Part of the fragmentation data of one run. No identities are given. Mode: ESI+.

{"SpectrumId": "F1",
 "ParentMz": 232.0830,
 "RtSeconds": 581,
 "mzs": [81.069, 99.028, 111.083, 126.038, 142.078, 150.051, 151.058, 152.065, 168.922, 175.057, 176.065, 177.072, 178.089, 195.083, 201.059, 202.066, 203.077, 204.082, 204.111, 205.074, 214.067, 232.081],
 "intensities": [5, 3, 1, 4, 3, 3, 26, 6, 4, 10, 100, 19, 1, 2, 9, 10, 45, 37, 4, 2, 2, 14]}

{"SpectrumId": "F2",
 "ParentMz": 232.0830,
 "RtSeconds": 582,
 "mzs": [75.023, 77.042, 100.020, 101.041, 129.044, 150.053, 151.057, 151.866, 153.066, 154.028, 165.079, 174.044, 176.065, 177.051, 177.073, 179.104, 201.059, 202.057, 202.074, 202.240, 203.078, 204.083],
 "intensities": [5, 13, 4, 8, 5, 9, 75, 6, 6, 14, 5, 11, 85, 5, 67, 6, 4, 4, 14, 5, 100, 18]}

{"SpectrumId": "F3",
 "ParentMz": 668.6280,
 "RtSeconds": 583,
 "mzs": [81.074, 95.087, 105.073, 106.073, 109.101, 117.021, 121.071, 125.090, 156.143, 173.084, 283.267, 284.273, 285.269, 311.301, 312.306, 313.296, 370.849, 403.216, 480.167],
 "intensities": [1, 2, 6, 2, 4, 4, 1, 1, 1, 2, 100, 13, 2, 100, 15, 2, 2, 2, 2]}

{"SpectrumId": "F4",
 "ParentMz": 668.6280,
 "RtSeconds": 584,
 "mzs": [77.039, 101.030, 101.064, 103.057, 105.076, 117.021, 147.084, 158.039, 270.280, 283.269, 284.274, 285.275, 311.300, 311.341, 312.303, 313.307],
 "intensities": [2, 2, 2, 1, 4, 3, 2, 3, 1, 100, 20, 2, 80, 1, 17, 1]}

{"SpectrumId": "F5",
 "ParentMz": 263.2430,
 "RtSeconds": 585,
 "mzs": [65.042, 67.056, 77.040, 78.062, 79.057, 81.074, 91.058, 93.074, 95.089, 96.096, 97.065, 105.075, 106.076, 109.106, 117.069, 119.089, 120.097, 121.103, 123.085, 123.123, 133.103, 135.116],
 "intensities": [13, 19, 44, 16, 54, 84, 100, 95, 90, 14, 16, 74, 10, 11, 14, 27, 8, 11, 11, 14, 27, 10]}

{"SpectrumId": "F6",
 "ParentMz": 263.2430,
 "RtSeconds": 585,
 "mzs": [67.058, 77.041, 79.058, 81.073, 91.057, 92.062, 93.073, 95.088, 96.089, 97.068, 105.073, 106.080, 107.088, 109.105, 117.076, 119.091, 121.105, 133.106, 135.121, 145.106, 147.121, 151.161],
 "intensities": [18, 17, 53, 61, 92, 8, 79, 100, 7, 7, 56, 8, 24, 14, 10, 18, 22, 23, 9, 8, 12, 7]}

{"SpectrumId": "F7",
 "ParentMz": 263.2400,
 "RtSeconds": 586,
 "mzs": [65.042, 67.056, 77.042, 79.057, 81.073, 83.085, 91.058, 92.063, 93.073, 95.089, 96.092, 105.073, 107.090, 109.105, 117.075, 119.089, 121.104, 123.124, 131.088, 133.104, 147.119, 161.140],
 "intensities": [9, 21, 42, 60, 39, 17, 88, 11, 51, 100, 8, 53, 31, 35, 14, 27, 14, 8, 6, 15, 15, 7]}

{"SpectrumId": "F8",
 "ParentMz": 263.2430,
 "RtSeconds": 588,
 "mzs": [67.057, 68.058, 77.041, 78.047, 79.058, 81.038, 81.073, 91.057, 92.060, 93.074, 95.089, 96.093, 103.057, 105.072, 106.075, 107.089, 109.104, 119.087, 121.105, 123.120, 133.106, 147.124],
 "intensities": [35, 9, 24, 8, 74, 8, 100, 97, 13, 50, 79, 7, 9, 45, 9, 42, 30, 24, 9, 26, 34, 13]}

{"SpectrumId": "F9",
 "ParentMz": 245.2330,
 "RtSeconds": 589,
 "mzs": [67.058, 77.042, 78.046, 79.060, 81.073, 91.055, 92.050, 95.092, 105.073, 106.079, 107.090, 109.103, 115.060, 117.070, 119.085, 124.090, 126.954, 131.087, 148.088, 171.124, 189.026, 225.045],
 "intensities": [5, 15, 11, 11, 8, 54, 5, 39, 48, 4, 5, 7, 5, 4, 4, 100, 4, 9, 24, 4, 10, 4]}

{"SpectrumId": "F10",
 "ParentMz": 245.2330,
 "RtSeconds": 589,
 "mzs": [67.056, 77.041, 79.059, 81.068, 81.075, 83.064, 91.057, 93.074, 96.089, 105.073, 107.065, 119.089, 120.090, 124.090, 133.105, 146.907, 147.121, 148.088, 159.121, 176.066, 210.018, 225.058],
 "intensities": [7, 11, 27, 7, 6, 10, 20, 14, 14, 57, 27, 6, 10, 100, 23, 6, 10, 12, 10, 11, 6, 6]}

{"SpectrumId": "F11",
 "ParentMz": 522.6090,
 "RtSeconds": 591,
 "mzs": [113.063, 128.064, 191.001, 249.095, 268.308, 270.319, 271.318, 298.352, 299.356, 334.163, 462.945, 522.606],
 "intensities": [1, 1, 1, 1, 1, 8, 1, 12, 3, 1, 1, 100]}

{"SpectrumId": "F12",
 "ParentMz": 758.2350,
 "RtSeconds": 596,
 "mzs": [73.051, 147.069, 149.048, 150.051, 184.078, 207.040, 209.017, 221.089, 222.088, 225.054, 265.019, 267.011, 281.056, 282.057, 283.057, 299.064, 324.998, 326.969, 327.976, 341.024, 342.025, 415.043],
 "intensities": [10, 31, 23, 5, 10, 21, 7, 33, 8, 4, 5, 5, 100, 19, 10, 8, 10, 26, 6, 48, 13, 10]}

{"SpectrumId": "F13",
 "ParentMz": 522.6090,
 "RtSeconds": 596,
 "mzs": [107.094, 124.094, 127.058, 129.005, 141.020, 143.084, 149.010, 268.299, 270.317, 270.332, 297.344, 298.352, 299.350, 387.016, 391.170, 398.135, 400.135, 407.794, 426.335, 475.197, 486.379, 522.605],
 "intensities": [1, 1, 1, 1, 1, 1, 1, 2, 7, 3, 1, 11, 2, 1, 1, 1, 1, 1, 1, 1, 1, 100]}

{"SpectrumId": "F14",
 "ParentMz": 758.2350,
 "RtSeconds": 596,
 "mzs": [147.069, 148.073, 149.048, 184.075, 207.038, 221.088, 222.089, 225.049, 265.022, 267.008, 268.986, 281.057, 282.058, 283.054, 299.064, 324.992, 326.972, 327.971, 341.023, 342.025, 355.076, 415.043],
 "intensities": [44, 6, 23, 12, 21, 24, 5, 4, 4, 10, 5, 100, 19, 13, 9, 7, 32, 4, 38, 15, 6, 10]}

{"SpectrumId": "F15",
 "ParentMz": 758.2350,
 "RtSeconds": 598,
 "mzs": [73.049, 147.069, 148.071, 149.048, 184.077, 207.036, 209.020, 221.089, 222.088, 225.050, 267.010, 268.987, 281.058, 282.055, 299.067, 326.971, 327.973, 341.025, 342.026, 343.027, 355.079, 356.078],
 "intensities": [10, 35, 7, 24, 9, 19, 5, 18, 10, 6, 12, 6, 100, 15, 6, 25, 5, 46, 13, 9, 6, 8]}

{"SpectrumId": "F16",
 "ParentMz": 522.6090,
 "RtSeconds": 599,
 "mzs": [58.069, 73.051, 85.103, 125.122, 131.039, 173.030, 183.176, 244.268, 269.136, 270.319, 272.330, 288.875, 296.335, 298.351, 299.361, 300.203, 329.992, 354.045, 444.313, 493.321, 513.574, 522.607],
 "intensities": [1, 1, 2, 1, 1, 1, 1, 1, 1, 12, 1, 1, 1, 12, 1, 1, 1, 1, 2, 1, 1, 100]}

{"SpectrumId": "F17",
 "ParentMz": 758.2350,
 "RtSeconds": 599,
 "mzs": [73.051, 147.070, 149.051, 207.039, 208.028, 221.088, 222.090, 225.045, 265.026, 267.001, 281.058, 282.057, 283.051, 299.071, 324.991, 326.966, 326.989, 327.968, 341.025, 342.025, 355.073, 415.045],
 "intensities": [7, 29, 15, 16, 5, 27, 8, 6, 5, 13, 100, 15, 12, 7, 7, 12, 7, 8, 40, 8, 7, 7]}

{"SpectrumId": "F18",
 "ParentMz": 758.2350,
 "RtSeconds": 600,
 "mzs": [73.050, 147.070, 149.049, 184.074, 207.038, 209.021, 221.089, 222.092, 225.046, 265.024, 267.005, 268.989, 281.057, 282.057, 283.055, 324.993, 326.971, 341.025, 342.026, 355.080, 415.044, 416.045],
 "intensities": [9, 34, 17, 9, 14, 8, 31, 4, 6, 9, 9, 5, 100, 19, 6, 8, 18, 44, 13, 5, 12, 4]}

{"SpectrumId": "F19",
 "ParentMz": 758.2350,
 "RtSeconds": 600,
 "mzs": [73.040, 147.070, 148.070, 149.050, 184.079, 207.036, 209.017, 221.090, 222.094, 267.004, 268.983, 281.058, 282.060, 324.988, 326.973, 327.970, 328.968, 341.025, 342.030, 343.024, 355.078, 415.041],
 "intensities": [8, 38, 6, 20, 14, 25, 6, 29, 6, 15, 6, 100, 17, 7, 32, 6, 5, 57, 10, 6, 7, 14]}

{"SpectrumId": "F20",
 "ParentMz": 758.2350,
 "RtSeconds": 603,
 "mzs": [73.050, 147.070, 149.049, 184.079, 207.040, 209.016, 221.089, 222.088, 225.050, 265.026, 267.007, 281.057, 282.058, 283.057, 299.068, 324.988, 326.969, 341.024, 342.021, 343.024, 400.995, 415.048],
 "intensities": [9, 31, 17, 6, 12, 6, 20, 6, 6, 6, 10, 100, 18, 7, 6, 5, 23, 47, 11, 7, 5, 6]}

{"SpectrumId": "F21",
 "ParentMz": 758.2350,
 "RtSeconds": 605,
 "mzs": [73.050, 147.070, 149.050, 184.077, 207.037, 209.022, 221.089, 225.050, 265.026, 267.005, 281.057, 282.060, 283.056, 299.067, 325.997, 326.970, 327.974, 341.025, 342.023, 343.027, 355.075, 415.044],
 "intensities": [6, 38, 20, 9, 16, 5, 29, 5, 6, 9, 100, 20, 7, 5, 4, 21, 7, 42, 15, 7, 8, 6]}

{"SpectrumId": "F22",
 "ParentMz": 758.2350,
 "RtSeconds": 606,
 "mzs": [73.049, 147.069, 149.048, 184.078, 207.036, 209.017, 221.090, 223.086, 267.005, 268.987, 281.057, 282.059, 283.053, 299.065, 324.994, 326.976, 327.969, 341.025, 342.028, 343.024, 355.077, 415.045],
 "intensities": [7, 37, 24, 13, 14, 4, 34, 5, 11, 3, 100, 23, 8, 7, 8, 20, 8, 51, 11, 6, 6, 10]}

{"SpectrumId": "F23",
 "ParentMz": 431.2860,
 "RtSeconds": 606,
 "mzs": [81.033, 81.078, 91.053, 95.087, 106.994, 108.094, 119.026, 120.092, 120.972, 138.989, 154.989, 172.117, 189.139, 224.113, 229.120, 326.981, 327.990, 350.829, 366.829, 387.981, 392.865, 431.282],
 "intensities": [5, 5, 5, 5, 5, 7, 5, 5, 5, 27, 12, 5, 5, 10, 10, 19, 33, 5, 6, 5, 12, 100]}

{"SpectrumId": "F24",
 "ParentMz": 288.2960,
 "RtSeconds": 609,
 "mzs": [66.032, 69.035, 70.069, 77.042, 88.078, 89.089, 93.077, 102.095, 105.075, 106.085, 106.094, 172.127, 178.083, 197.125, 231.135, 248.087, 248.995, 249.996],
 "intensities": [5, 6, 17, 6, 100, 5, 9, 18, 7, 9, 17, 6, 5, 8, 5, 9, 5, 6]}

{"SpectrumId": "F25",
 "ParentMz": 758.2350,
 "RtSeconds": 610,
 "mzs": [73.050, 147.069, 148.071, 149.049, 150.049, 184.078, 207.037, 209.012, 221.089, 222.092, 225.048, 267.005, 281.057, 282.058, 283.057, 299.058, 324.992, 326.973, 341.025, 342.025, 355.074, 415.047],
 "intensities": [8, 34, 5, 19, 5, 5, 17, 5, 20, 5, 7, 16, 100, 20, 10, 6, 9, 22, 48, 13, 11, 11]}

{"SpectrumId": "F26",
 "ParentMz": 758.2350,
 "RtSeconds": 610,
 "mzs": [73.049, 147.069, 149.049, 184.077, 207.038, 221.089, 222.089, 267.007, 268.986, 281.056, 282.058, 283.055, 299.071, 324.993, 326.973, 327.975, 341.025, 342.021, 343.020, 355.079, 400.987, 415.044],
 "intensities": [4, 35, 22, 4, 8, 25, 6, 12, 4, 100, 17, 8, 7, 8, 20, 7, 43, 10, 4, 7, 4, 7]}

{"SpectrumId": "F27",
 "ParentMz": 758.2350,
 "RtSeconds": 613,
 "mzs": [73.048, 147.070, 148.071, 149.048, 184.078, 207.035, 221.089, 222.089, 267.005, 268.007, 281.056, 282.055, 283.055, 299.067, 324.991, 326.972, 341.025, 342.027, 343.023, 355.076, 356.081, 415.042],
 "intensities": [10, 31, 4, 25, 10, 11, 23, 4, 9, 4, 100, 21, 8, 4, 6, 24, 51, 5, 4, 6, 5, 8]}

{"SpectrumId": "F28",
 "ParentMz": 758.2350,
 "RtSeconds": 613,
 "mzs": [73.049, 147.069, 149.050, 150.053, 207.039, 209.016, 221.089, 225.045, 265.022, 267.002, 281.057, 282.055, 283.060, 299.066, 324.995, 326.975, 327.974, 341.026, 342.026, 343.028, 355.076, 415.043],
 "intensities": [9, 21, 21, 3, 16, 3, 31, 6, 6, 11, 100, 12, 8, 9, 5, 21, 4, 42, 10, 4, 9, 11]}

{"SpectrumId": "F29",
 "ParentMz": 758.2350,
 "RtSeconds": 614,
 "mzs": [73.050, 147.069, 149.048, 184.079, 207.038, 221.089, 222.079, 225.047, 267.003, 268.980, 281.057, 282.059, 283.061, 299.073, 324.989, 326.973, 327.972, 341.025, 342.025, 343.018, 355.076, 415.045],
 "intensities": [5, 36, 23, 6, 16, 32, 4, 9, 12, 4, 100, 25, 4, 7, 5, 17, 4, 47, 13, 5, 7, 6]}

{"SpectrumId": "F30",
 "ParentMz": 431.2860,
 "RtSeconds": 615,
 "mzs": [81.067, 91.058, 106.997, 108.098, 120.982, 123.132, 128.041, 138.992, 149.029, 161.124, 167.084, 172.124, 175.112, 287.166, 288.152, 294.295, 299.852, 309.137, 327.971, 351.816, 392.106, 431.287],
 "intensities": [6, 12, 7, 7, 25, 17, 6, 29, 11, 8, 6, 6, 6, 41, 8, 7, 6, 7, 22, 6, 10, 100]}

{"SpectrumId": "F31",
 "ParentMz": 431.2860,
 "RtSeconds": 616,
 "mzs": [85.070, 89.028, 91.057, 92.063, 109.033, 120.981, 138.989, 143.091, 147.071, 149.032, 154.983, 201.108, 229.113, 240.196, 287.172, 288.176, 305.315, 323.099, 339.223, 382.740, 415.217, 431.287],
 "intensities": [5, 4, 8, 3, 3, 6, 6, 3, 3, 7, 3, 7, 11, 4, 40, 6, 3, 9, 3, 3, 9, 100]}

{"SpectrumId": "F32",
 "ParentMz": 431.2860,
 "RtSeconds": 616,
 "mzs": [73.028, 77.043, 91.056, 99.123, 105.994, 108.082, 121.976, 122.104, 133.032, 138.987, 147.074, 149.014, 185.099, 197.137, 229.124, 242.042, 256.175, 287.170, 287.279, 288.173, 388.305, 431.285],
 "intensities": [2, 1, 5, 1, 1, 1, 6, 1, 4, 4, 1, 2, 1, 1, 2, 1, 1, 29, 1, 14, 1, 100]}

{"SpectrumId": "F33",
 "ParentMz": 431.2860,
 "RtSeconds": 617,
 "mzs": [73.047, 91.056, 92.062, 111.117, 120.980, 121.106, 138.991, 149.031, 154.983, 156.997, 165.133, 275.053, 281.698, 287.168, 287.256, 288.160, 288.181, 290.796, 293.127, 366.852, 391.300, 431.286],
 "intensities": [1, 2, 2, 1, 3, 1, 5, 2, 1, 1, 1, 1, 2, 35, 4, 1, 2, 2, 1, 1, 2, 100]}

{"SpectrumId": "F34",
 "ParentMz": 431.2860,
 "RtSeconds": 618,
 "mzs": [130.032, 138.992, 173.142, 175.025, 229.124, 230.124, 287.165, 288.170, 289.168, 301.049, 326.976, 333.253, 392.088, 431.283],
 "intensities": [1, 3, 1, 1, 2, 1, 38, 5, 1, 1, 1, 1, 1, 100]}

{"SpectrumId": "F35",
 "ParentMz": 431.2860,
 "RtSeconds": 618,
 "mzs": [91.057, 107.087, 138.996, 141.135, 229.120, 247.133, 284.120, 287.169, 288.169, 327.982, 431.285],
 "intensities": [3, 1, 2, 1, 2, 1, 1, 30, 4, 1, 100]}

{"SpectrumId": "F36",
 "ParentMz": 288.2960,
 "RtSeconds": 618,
 "mzs": [70.072, 71.081, 79.056, 88.080, 90.085, 91.056, 94.079, 102.092, 102.101, 106.090, 121.092, 129.073, 138.955, 149.109, 157.106, 163.007, 177.068, 190.104, 270.279, 271.151, 271.284, 288.299],
 "intensities": [6, 6, 6, 43, 13, 7, 7, 17, 13, 100, 6, 8, 6, 19, 9, 6, 6, 6, 9, 7, 6, 21]}

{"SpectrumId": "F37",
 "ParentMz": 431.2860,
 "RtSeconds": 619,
 "mzs": [138.992, 149.028, 229.120, 230.129, 247.134, 287.166, 288.171, 289.721, 326.976, 339.218, 358.947, 394.158, 431.284],
 "intensities": [1, 1, 2, 1, 1, 34, 4, 1, 1, 1, 1, 1, 100]}

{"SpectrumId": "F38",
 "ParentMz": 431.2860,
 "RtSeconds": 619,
 "mzs": [91.058, 92.059, 120.982, 138.992, 165.096, 229.123, 230.135, 246.122, 247.120, 287.168, 288.166, 431.285],
 "intensities": [3, 1, 1, 1, 1, 2, 1, 1, 1, 35, 5, 100]}

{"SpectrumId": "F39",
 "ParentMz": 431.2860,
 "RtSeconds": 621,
 "mzs": [91.060, 92.062, 120.981, 138.987, 149.023, 150.030, 226.076, 229.124, 238.089, 245.121, 247.138, 287.168, 288.169, 315.114, 340.213, 349.821, 431.284],
 "intensities": [2, 1, 1, 1, 3, 1, 1, 1, 1, 1, 1, 35, 7, 1, 1, 1, 100]}

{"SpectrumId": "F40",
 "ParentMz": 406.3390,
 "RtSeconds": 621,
 "mzs": [91.056, 92.058, 95.090, 97.065, 106.063, 133.100, 134.093, 148.056, 169.105, 174.015, 177.131, 178.124, 181.089, 183.064, 184.082, 185.158, 210.885, 246.235, 248.163, 268.187, 333.251, 338.292],
 "intensities": [100, 4, 6, 4, 7, 4, 6, 6, 16, 6, 8, 8, 7, 8, 15, 16, 5, 5, 4, 5, 4, 5]}

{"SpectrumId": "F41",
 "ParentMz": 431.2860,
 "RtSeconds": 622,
 "mzs": [91.056, 120.980, 149.028, 150.040, 168.983, 172.053, 200.095, 238.091, 239.059, 242.042, 249.082, 252.067, 274.065, 276.065, 284.056, 286.037, 287.168, 288.173, 301.066, 302.061, 378.944, 431.285],
 "intensities": [1, 1, 14, 1, 1, 1, 3, 4, 1, 2, 1, 3, 3, 3, 1, 3, 38, 6, 2, 4, 2, 100]}

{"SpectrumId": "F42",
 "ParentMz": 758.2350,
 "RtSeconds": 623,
 "mzs": [73.050, 147.069, 149.049, 184.076, 207.037, 209.011, 221.091, 225.049, 265.025, 267.005, 268.983, 281.058, 282.058, 283.052, 299.070, 324.991, 326.972, 341.025, 342.024, 355.078, 356.081, 415.046],
 "intensities": [11, 29, 19, 4, 13, 4, 22, 4, 6, 15, 5, 100, 20, 7, 6, 7, 19, 43, 20, 8, 4, 9]}

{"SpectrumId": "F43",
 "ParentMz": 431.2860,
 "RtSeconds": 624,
 "mzs": [121.031, 137.091, 149.027, 150.028, 172.057, 229.125, 238.095, 239.094, 252.070, 266.086, 267.089, 274.065, 286.034, 287.168, 288.171, 300.049, 301.056, 302.064, 303.065, 304.062, 330.097, 431.286],
 "intensities": [7, 5, 70, 5, 3, 5, 8, 4, 4, 12, 4, 6, 16, 35, 7, 16, 5, 13, 6, 5, 5, 100]}

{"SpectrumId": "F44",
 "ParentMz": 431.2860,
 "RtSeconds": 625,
 "mzs": [102.059, 120.980, 121.033, 149.027, 150.032, 156.023, 172.056, 252.068, 258.037, 266.090, 267.091, 274.028, 274.072, 276.065, 284.050, 286.031, 287.167, 300.050, 301.056, 302.059, 304.059, 431.285],
 "intensities": [5, 8, 6, 100, 7, 11, 8, 14, 8, 26, 9, 12, 16, 6, 6, 36, 34, 17, 14, 23, 12, 75]}

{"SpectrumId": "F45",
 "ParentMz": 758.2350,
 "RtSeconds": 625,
 "mzs": [73.051, 147.069, 148.069, 149.049, 184.076, 207.037, 208.038, 221.088, 222.094, 225.049, 265.024, 267.007, 281.057, 282.059, 283.053, 324.992, 326.974, 327.974, 341.024, 342.025, 355.082, 415.042],
 "intensities": [8, 25, 4, 19, 3, 14, 4, 23, 5, 5, 7, 8, 100, 15, 6, 4, 19, 4, 39, 8, 6, 9]}

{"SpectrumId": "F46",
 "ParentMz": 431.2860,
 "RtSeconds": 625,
 "mzs": [102.056, 149.028, 156.024, 170.043, 172.053, 229.127, 238.094, 239.062, 239.092, 252.069, 266.088, 267.090, 273.027, 274.065, 276.056, 286.028, 287.168, 288.029, 288.175, 300.046, 301.052, 302.061],
 "intensities": [9, 100, 8, 8, 7, 7, 14, 6, 12, 8, 27, 7, 7, 16, 6, 17, 19, 11, 9, 33, 10, 21]}

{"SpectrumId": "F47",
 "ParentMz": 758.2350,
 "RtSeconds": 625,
 "mzs": [73.049, 147.070, 148.071, 149.048, 184.075, 207.036, 221.090, 265.028, 267.003, 281.056, 282.058, 283.050, 299.070, 324.993, 326.974, 327.972, 328.969, 341.024, 342.025, 343.018, 355.077, 415.051],
 "intensities": [5, 25, 4, 21, 5, 11, 24, 3, 7, 100, 16, 8, 5, 5, 19, 6, 4, 38, 11, 7, 6, 9]}

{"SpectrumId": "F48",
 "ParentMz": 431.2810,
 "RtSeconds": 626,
 "mzs": [120.979, 121.030, 135.132, 138.990, 149.027, 172.055, 197.067, 200.038, 237.274, 238.093, 252.069, 266.085, 270.039, 273.062, 274.070, 287.171, 300.049, 301.049, 302.057, 304.061, 330.093, 431.284],
 "intensities": [12, 7, 11, 6, 100, 11, 8, 6, 11, 9, 10, 10, 6, 14, 27, 17, 14, 13, 28, 6, 13, 97]}

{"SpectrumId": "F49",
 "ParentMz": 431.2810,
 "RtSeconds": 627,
 "mzs": [138.990, 149.027, 172.055, 218.983, 238.093, 252.069, 266.082, 272.017, 274.070, 276.062, 277.074, 286.029, 287.168, 300.051, 302.064, 303.086, 304.189, 326.978, 330.100, 344.357, 348.832, 431.284],
 "intensities": [30, 100, 12, 13, 16, 43, 16, 13, 31, 19, 12, 34, 32, 29, 48, 13, 18, 14, 15, 13, 13, 47]}

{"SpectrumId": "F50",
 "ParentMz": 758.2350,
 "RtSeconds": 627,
 "mzs": [73.050, 147.070, 149.049, 184.082, 207.038, 209.016, 221.090, 225.046, 265.024, 267.008, 281.056, 282.056, 283.053, 324.992, 326.973, 327.973, 341.025, 342.024, 343.023, 355.081, 359.033, 415.047],
 "intensities": [6, 32, 18, 4, 14, 6, 28, 4, 6, 6, 100, 19, 6, 5, 21, 5, 46, 11, 5, 6, 4, 11]}

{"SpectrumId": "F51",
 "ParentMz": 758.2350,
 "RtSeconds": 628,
 "mzs": [73.050, 147.070, 148.069, 149.050, 184.077, 207.036, 209.012, 221.090, 222.089, 267.004, 281.057, 282.058, 283.057, 299.067, 324.995, 326.974, 327.973, 341.024, 342.024, 343.025, 355.074, 415.043],
 "intensities": [6, 23, 4, 20, 6, 16, 3, 27, 5, 10, 100, 13, 7, 5, 5, 22, 5, 46, 9, 3, 6, 11]}

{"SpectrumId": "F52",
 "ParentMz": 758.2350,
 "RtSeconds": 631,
 "mzs": [73.049, 147.069, 149.050, 184.077, 207.036, 221.089, 222.094, 225.049, 265.026, 267.005, 281.056, 282.057, 283.055, 299.067, 324.990, 326.973, 328.967, 341.024, 342.025, 343.017, 355.077, 415.045],
 "intensities": [7, 30, 17, 5, 11, 25, 4, 6, 6, 7, 100, 14, 7, 5, 4, 20, 4, 40, 10, 5, 6, 6]}

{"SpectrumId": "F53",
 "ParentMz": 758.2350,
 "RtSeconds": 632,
 "mzs": [73.050, 147.069, 148.072, 149.048, 207.038, 209.016, 221.088, 222.090, 265.025, 267.004, 281.057, 282.057, 283.054, 299.068, 324.992, 326.972, 341.023, 342.026, 343.019, 355.075, 400.991, 415.044],
 "intensities": [7, 31, 4, 26, 11, 5, 24, 5, 5, 12, 100, 19, 8, 6, 6, 23, 41, 12, 5, 8, 4, 10]}

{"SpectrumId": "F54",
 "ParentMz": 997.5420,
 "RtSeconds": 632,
 "mzs": [182.060, 212.111, 239.098, 240.103, 271.154, 284.120, 287.158, 315.176, 387.166, 460.234, 475.203, 519.258, 547.280, 563.275, 851.475, 852.457, 852.528, 853.335, 869.494, 870.497, 898.453, 997.543],
 "intensities": [1, 1, 1, 1, 3, 1, 1, 1, 2, 1, 1, 1, 1, 1, 4, 1, 1, 1, 4, 1, 1, 100]}

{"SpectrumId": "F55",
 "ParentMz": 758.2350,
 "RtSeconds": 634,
 "mzs": [73.049, 147.070, 148.070, 149.049, 184.077, 207.037, 221.089, 265.025, 267.008, 268.011, 281.057, 282.057, 283.052, 299.067, 324.993, 326.972, 341.025, 342.025, 343.025, 355.076, 400.993, 415.039],
 "intensities": [8, 33, 4, 19, 4, 14, 24, 5, 8, 3, 100, 16, 8, 7, 5, 17, 43, 11, 4, 5, 3, 9]}

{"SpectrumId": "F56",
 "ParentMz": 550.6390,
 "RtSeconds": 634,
 "mzs": [296.338, 298.352, 299.357, 518.283, 550.637],
 "intensities": [1, 14, 3, 1, 100]}

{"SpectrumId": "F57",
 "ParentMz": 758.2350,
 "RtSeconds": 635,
 "mzs": [73.051, 147.069, 148.071, 149.049, 184.078, 207.037, 209.016, 221.088, 225.048, 265.026, 267.004, 281.058, 282.058, 283.053, 324.990, 326.971, 327.971, 341.024, 342.025, 343.025, 355.077, 415.047],
 "intensities": [8, 39, 4, 22, 4, 19, 5, 27, 4, 5, 10, 100, 12, 10, 5, 22, 7, 46, 11, 7, 5, 8]}

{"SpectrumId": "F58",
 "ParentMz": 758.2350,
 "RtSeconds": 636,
 "mzs": [73.050, 147.069, 148.070, 149.049, 184.076, 207.037, 209.018, 221.089, 225.045, 265.024, 267.006, 281.057, 282.058, 283.056, 299.066, 324.996, 326.970, 327.972, 341.025, 342.024, 355.078, 415.043],
 "intensities": [9, 27, 4, 19, 4, 18, 5, 29, 3, 4, 9, 100, 15, 8, 4, 8, 19, 4, 42, 9, 9, 7]}

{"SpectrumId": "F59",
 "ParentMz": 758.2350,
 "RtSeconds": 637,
 "mzs": [73.048, 147.069, 149.050, 150.049, 207.036, 221.089, 222.090, 225.049, 265.023, 267.003, 268.984, 281.057, 282.058, 283.050, 299.069, 324.996, 326.973, 341.024, 342.024, 343.023, 355.076, 415.044],
 "intensities": [6, 32, 18, 4, 19, 25, 6, 4, 5, 12, 4, 100, 18, 7, 5, 6, 19, 46, 9, 4, 10, 8]}

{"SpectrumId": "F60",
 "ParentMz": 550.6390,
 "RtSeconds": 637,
 "mzs": [296.336, 298.352, 299.358, 550.637],
 "intensities": [1, 16, 2, 100]}

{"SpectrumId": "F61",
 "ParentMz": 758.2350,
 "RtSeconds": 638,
 "mzs": [73.050, 147.069, 148.071, 149.049, 184.078, 207.036, 209.015, 221.090, 222.090, 267.005, 281.057, 282.056, 283.059, 299.066, 324.996, 326.972, 327.972, 341.024, 342.026, 343.020, 355.073, 415.044],
 "intensities": [6, 31, 3, 18, 4, 15, 4, 28, 4, 11, 100, 15, 8, 5, 5, 22, 5, 43, 12, 5, 8, 7]}

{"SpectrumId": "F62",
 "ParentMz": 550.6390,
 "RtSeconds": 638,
 "mzs": [296.334, 297.333, 298.353, 299.355, 340.346, 550.637],
 "intensities": [1, 1, 14, 3, 1, 100]}

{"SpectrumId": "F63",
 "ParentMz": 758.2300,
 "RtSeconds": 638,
 "mzs": [73.050, 147.070, 149.049, 184.078, 207.037, 209.016, 221.090, 265.024, 267.005, 268.993, 281.057, 282.057, 283.057, 299.068, 324.990, 326.971, 327.971, 341.024, 342.023, 343.024, 355.077, 415.045],
 "intensities": [7, 31, 18, 5, 11, 3, 28, 4, 8, 4, 100, 17, 6, 4, 4, 15, 4, 42, 9, 5, 6, 7]}

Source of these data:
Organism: Bacillus velezensis and Rhizoctonia solani
Instrument: Xevo G2 Q-Tof
Preparation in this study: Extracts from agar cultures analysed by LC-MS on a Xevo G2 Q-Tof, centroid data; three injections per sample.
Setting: co-culture zone, pathogen side
Treatment: co-culture with R. solani
Study: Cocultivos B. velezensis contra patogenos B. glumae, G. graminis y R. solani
